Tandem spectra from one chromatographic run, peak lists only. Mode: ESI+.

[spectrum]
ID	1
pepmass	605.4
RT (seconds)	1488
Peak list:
(493.1,999)
(595.0,936)
(549.1,377)
(369.4,279)
(482.9,268)
(425.5,214)
(596.0,202)
(380.9,138)
(426.3,136)
(313.7,123)
(441.5,106)
(410.0,79)
(478.6,73)
(370.9,56)

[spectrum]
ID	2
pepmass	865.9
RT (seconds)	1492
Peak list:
(474.9,999)
(506.4,961)
(492.3,361)
(334.6,192)
(491.2,173)
(505.5,166)
(380.4,132)
(489.9,100)
(352.4,92)
(507.7,86)
(366.4,84)
(476.0,79)
(488.6,58)
(316.6,58)

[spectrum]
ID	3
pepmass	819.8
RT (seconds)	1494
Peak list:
(487.8,999)
(491.0,439)
(787.1,415)
(510.7,355)
(726.1,339)
(624.3,304)
(713.7,287)
(586.1,245)
(757.0,233)
(337.0,230)
(801.1,217)
(508.4,149)
(776.2,131)
(245.8,111)

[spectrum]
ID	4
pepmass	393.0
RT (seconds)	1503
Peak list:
(149.0,999)
(166.8,727)
(279.8,619)
(150.0,576)
(278.7,480)
(167.8,242)
(260.3,190)
(261.5,132)
(151.0,109)
(280.7,72)
(168.8,63)
(180.9,59)
(181.8,54)
(112.9,46)

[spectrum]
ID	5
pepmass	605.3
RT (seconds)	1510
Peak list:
(595.0,999)
(425.5,606)
(549.2,568)
(493.0,502)
(369.5,201)
(464.4,161)
(313.6,147)
(418.3,112)
(352.2,95)
(482.9,80)
(306.6,76)
(513.9,66)
(370.8,60)
(440.7,52)

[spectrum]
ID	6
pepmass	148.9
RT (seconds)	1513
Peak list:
(116.6,999)
(134.5,498)

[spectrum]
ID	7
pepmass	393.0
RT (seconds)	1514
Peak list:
(149.0,999)
(279.7,837)
(166.8,636)
(150.0,593)
(278.6,372)
(167.8,216)
(261.4,163)
(280.8,100)
(260.5,73)
(150.9,70)
(162.8,64)
(180.7,41)

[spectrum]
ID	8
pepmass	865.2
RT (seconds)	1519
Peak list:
(475.0,999)
(506.4,709)
(492.2,444)
(505.7,303)
(334.7,261)
(491.2,191)
(352.4,119)
(366.3,99)
(380.4,93)
(362.5,68)
(348.4,66)
(488.8,66)
(333.8,65)
(394.5,60)

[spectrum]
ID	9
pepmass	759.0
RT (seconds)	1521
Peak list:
(298.6,999)
(502.8,573)
(428.9,544)
(312.5,537)
(358.5,328)
(414.9,302)
(281.0,202)
(372.6,158)
(282.6,153)
(447.9,136)
(354.9,136)
(297.5,130)
(266.8,115)
(646.8,102)

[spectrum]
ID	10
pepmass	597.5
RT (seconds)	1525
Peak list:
(498.2,999)
(305.5,828)
(354.5,780)
(485.0,768)
(466.5,679)
(417.4,623)
(361.6,548)
(541.0,517)
(579.1,514)
(462.7,398)
(578.3,290)
(580.4,268)
(336.6,264)
(483.9,261)

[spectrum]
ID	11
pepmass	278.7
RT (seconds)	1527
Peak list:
(166.7,999)
(148.9,463)
(204.6,385)
(147.8,223)
(279.0,196)
(263.8,124)

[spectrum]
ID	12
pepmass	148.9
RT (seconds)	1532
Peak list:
(116.7,999)
(134.4,333)
(148.6,271)
(72.8,92)
(130.0,85)
(102.8,49)

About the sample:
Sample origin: Pseudomonas aeruginosa
Acquired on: LCQ Advantage
Sample: treatment: taurolithocholic acid (TLCA); strain: PA14
Data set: Biofilm inhibitor taurolithocholic acid alters colony morphology, specialized metabolism, and virulence of Pseudomonas aeruginosa
Accession: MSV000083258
